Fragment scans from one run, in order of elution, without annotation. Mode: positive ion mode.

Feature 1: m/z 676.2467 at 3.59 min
strong (>30%): 676.248
weak (<5%): 674.253 277.027

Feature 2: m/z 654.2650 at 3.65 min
strong (>30%): 654.266
medium (5-30%): 652.277 637.240 636.258 624.269 554.254 554.179 537.221 471.178 408.153

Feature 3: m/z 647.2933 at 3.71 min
strong (>30%): 647.293
weak (<5%): 646.262

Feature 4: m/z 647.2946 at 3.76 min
strong (>30%): 647.294
weak (<5%): 627.329 283.105

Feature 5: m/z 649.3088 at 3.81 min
strong (>30%): 649.309 647.293
medium (5-30%): 645.276
weak (<5%): 646.271

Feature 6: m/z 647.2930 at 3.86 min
strong (>30%): 647.294
medium (5-30%): 645.275

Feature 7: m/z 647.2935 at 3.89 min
strong (>30%): 647.294
weak (<5%): 645.275 634.237

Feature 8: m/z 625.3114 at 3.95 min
strong (>30%): 625.311 605.285
medium (5-30%): 623.298 622.029 607.295 606.287 590.275 588.277 587.274 508.268

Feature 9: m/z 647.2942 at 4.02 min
strong (>30%): 647.294
weak (<5%): 634.239

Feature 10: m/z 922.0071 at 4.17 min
strong (>30%): 922.008
medium (5-30%): 789.980

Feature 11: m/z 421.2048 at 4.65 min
strong (>30%): 421.204
medium (5-30%): 404.199 403.197 377.191 360.186 348.153 239.100 223.106 207.111 196.096

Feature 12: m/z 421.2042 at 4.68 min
strong (>30%): 421.205
medium (5-30%): 403.195 377.191 360.190 348.153 335.144 239.100 223.106 196.095
weak (<5%): 349.159

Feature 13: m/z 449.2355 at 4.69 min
strong (>30%): 449.236
medium (5-30%): 267.132 167.117

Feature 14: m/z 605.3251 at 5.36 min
strong (>30%): 605.325
medium (5-30%): 603.305 389.214 323.205

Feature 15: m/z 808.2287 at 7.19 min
strong (>30%): 636.157
medium (5-30%): 638.156 637.158 604.132 586.116 435.067 296.098 266.088 164.058 152.058

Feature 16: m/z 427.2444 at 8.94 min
strong (>30%): 427.244
weak (<5%): 370.243 355.267 324.238

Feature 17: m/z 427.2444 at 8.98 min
strong (>30%): 427.244
medium (5-30%): 324.189

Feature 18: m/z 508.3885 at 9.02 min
strong (>30%): 508.388
medium (5-30%): 491.377 490.376
weak (<5%): 492.389

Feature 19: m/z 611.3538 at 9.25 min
strong (>30%): 317.172 299.162
medium (5-30%): 318.174 300.165 261.110
weak (<5%): 339.155 319.180 301.167 299.230

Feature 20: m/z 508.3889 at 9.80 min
strong (>30%): 508.388
medium (5-30%): 490.378
weak (<5%): 491.386 473.351

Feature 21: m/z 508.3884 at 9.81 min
strong (>30%): 508.388
medium (5-30%): 491.381 490.375
weak (<5%): 505.265 504.262

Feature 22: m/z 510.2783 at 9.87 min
strong (>30%): 510.279
medium (5-30%): 508.388
weak (<5%): 508.255 506.269 504.259 490.383 488.296

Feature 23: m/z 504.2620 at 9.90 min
strong (>30%): 504.262
medium (5-30%): 488.303 487.255 486.251 468.243

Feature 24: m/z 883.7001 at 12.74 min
strong (>30%): 883.700
medium (5-30%): 881.708 226.951 200.953

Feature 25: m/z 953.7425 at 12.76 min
strong (>30%): 953.744
medium (5-30%): 311.311 297.296 226.952
weak (<5%): 200.952 158.966

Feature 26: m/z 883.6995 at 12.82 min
strong (>30%): 883.700
medium (5-30%): 881.705
weak (<5%): 226.951 200.954

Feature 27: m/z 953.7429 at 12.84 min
strong (>30%): 953.743
weak (<5%): 411.188 297.298 237.079 226.953

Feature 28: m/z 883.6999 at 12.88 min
strong (>30%): 883.701
medium (5-30%): 881.703 226.951
weak (<5%): 216.941 200.951

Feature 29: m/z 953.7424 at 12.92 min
strong (>30%): 953.744
weak (<5%): 950.844 531.428 530.441 311.314 298.300 277.148 226.952 200.953 193.055

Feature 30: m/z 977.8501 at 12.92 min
strong (>30%): 977.852
medium (5-30%): 226.951 200.953
weak (<5%): 907.350 158.966

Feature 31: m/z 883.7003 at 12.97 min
strong (>30%): 883.699
medium (5-30%): 881.705
weak (<5%): 767.276 226.950 200.953

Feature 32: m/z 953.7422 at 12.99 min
strong (>30%): 953.743
weak (<5%): 530.427 529.430 311.311 297.297 263.096 253.023 226.952 200.951 158.966

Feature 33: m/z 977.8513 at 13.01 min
strong (>30%): 977.853
medium (5-30%): 938.868
weak (<5%): 226.954 200.953

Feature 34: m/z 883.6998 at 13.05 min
strong (>30%): 883.700 881.704
medium (5-30%): 413.265 226.952 200.953

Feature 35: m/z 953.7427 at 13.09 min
strong (>30%): 953.743
weak (<5%): 531.428 529.423 311.312 297.297 237.079 226.952 200.954 193.017 179.004

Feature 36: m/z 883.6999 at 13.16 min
strong (>30%): 883.700
medium (5-30%): 881.702 200.953
weak (<5%): 772.678 529.422 226.953 158.965

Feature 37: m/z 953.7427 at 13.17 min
strong (>30%): 953.743
weak (<5%): 949.810 529.426 311.311 297.295 277.147 237.079 226.953 200.955 193.053

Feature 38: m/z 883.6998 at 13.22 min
strong (>30%): 883.701
medium (5-30%): 881.706 200.953
weak (<5%): 772.675 519.388 336.928 226.952 158.968

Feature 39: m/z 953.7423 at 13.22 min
strong (>30%): 953.744
weak (<5%): 529.427 445.336 431.280 312.315 311.313 298.301 297.297 237.078 226.951

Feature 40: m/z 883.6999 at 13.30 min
strong (>30%): 883.701 881.704
weak (<5%): 783.684 773.673 530.430 529.427 439.215 336.926 226.954 200.953

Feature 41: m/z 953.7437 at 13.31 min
strong (>30%): 953.743
weak (<5%): 951.827 529.425 381.390 311.316 298.300 297.298 237.080 226.954 200.954

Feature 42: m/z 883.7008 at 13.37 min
strong (>30%): 883.701
medium (5-30%): 881.705
weak (<5%): 783.683 771.666 226.952 200.954 183.013 158.966

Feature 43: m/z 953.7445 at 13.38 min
strong (>30%): 953.745
weak (<5%): 697.622 530.429 311.313 297.297 237.081 226.952 200.953 193.054 179.002

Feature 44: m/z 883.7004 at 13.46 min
strong (>30%): 883.701
medium (5-30%): 881.705
weak (<5%): 530.425 336.926 226.952 200.953 158.965

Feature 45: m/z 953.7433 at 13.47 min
strong (>30%): 953.744
weak (<5%): 530.431 529.424 445.335 298.301 297.297 237.079 226.953 200.953 179.003

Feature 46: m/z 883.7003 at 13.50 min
strong (>30%): 883.701
medium (5-30%): 881.705
weak (<5%): 783.683 772.672 519.386 478.873 336.929 226.952 200.952

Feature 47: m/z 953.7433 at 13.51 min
strong (>30%): 953.745
weak (<5%): 445.336 297.296 277.148 237.079 226.952 200.953 193.053 179.003 158.965

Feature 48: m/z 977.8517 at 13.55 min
strong (>30%): 977.853
medium (5-30%): 938.868
weak (<5%): 939.865 937.856 226.953 200.953

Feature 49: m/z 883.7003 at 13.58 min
strong (>30%): 883.700
medium (5-30%): 881.704
weak (<5%): 783.690 772.672 546.871 520.388 226.954 200.954 158.963

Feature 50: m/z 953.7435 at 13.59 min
strong (>30%): 953.744
medium (5-30%): 237.079
weak (<5%): 529.427 311.311 298.300 297.297 239.078 238.081 226.952 200.954

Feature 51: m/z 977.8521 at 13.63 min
strong (>30%): 977.853
weak (<5%): 939.867 938.865 937.861 226.953 200.954 179.003 158.967

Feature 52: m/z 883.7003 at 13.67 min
strong (>30%): 883.700
medium (5-30%): 881.705
weak (<5%): 530.434 520.391 519.386 336.926 267.106 226.952 200.955

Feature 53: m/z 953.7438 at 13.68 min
strong (>30%): 953.744 237.080
medium (5-30%): 239.077 238.080
weak (<5%): 530.430 311.313 311.098 297.296 226.953 207.070

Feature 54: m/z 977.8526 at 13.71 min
strong (>30%): 977.853
medium (5-30%): 938.862
weak (<5%): 940.862 939.868 937.864 226.952 200.954 179.005 158.967

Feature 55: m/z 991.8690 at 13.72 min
strong (>30%): 991.868
medium (5-30%): 355.071 281.051 226.952 221.085 200.954
weak (<5%): 938.861 937.851 429.094 158.966

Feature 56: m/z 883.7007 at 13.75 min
strong (>30%): 883.701
medium (5-30%): 881.706
weak (<5%): 783.690 772.680 336.927 226.952 200.953 193.055 174.954

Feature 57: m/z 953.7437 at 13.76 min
strong (>30%): 953.745
medium (5-30%): 238.080 237.080
weak (<5%): 529.427 445.335 311.097 297.297 239.078 200.953 193.055

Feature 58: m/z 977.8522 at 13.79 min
strong (>30%): 977.854
medium (5-30%): 938.866
weak (<5%): 939.867 937.862 572.872 368.906 226.952 200.954 158.967

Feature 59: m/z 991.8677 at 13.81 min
strong (>30%): 991.866
medium (5-30%): 281.052 226.951 221.085 200.953
weak (<5%): 687.574 355.069 295.104

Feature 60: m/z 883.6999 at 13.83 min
strong (>30%): 883.701
medium (5-30%): 881.703
weak (<5%): 772.670 531.430 200.952 158.966

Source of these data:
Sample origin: Streptomyces
Instrument: Bruker maXis ESI Quadrupole TOF
Study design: Extracts of many Streptomyces strains, mostly insect-associated, were profiled by untargeted LC-MS metabolomics to compare chemical diversity. Each run is a different strain grown on agar, so the design is a strain survey without defined replicate groups.
Extract: methanol, solid phase extraction
Material: agar culture extract
Medium: YPM agar
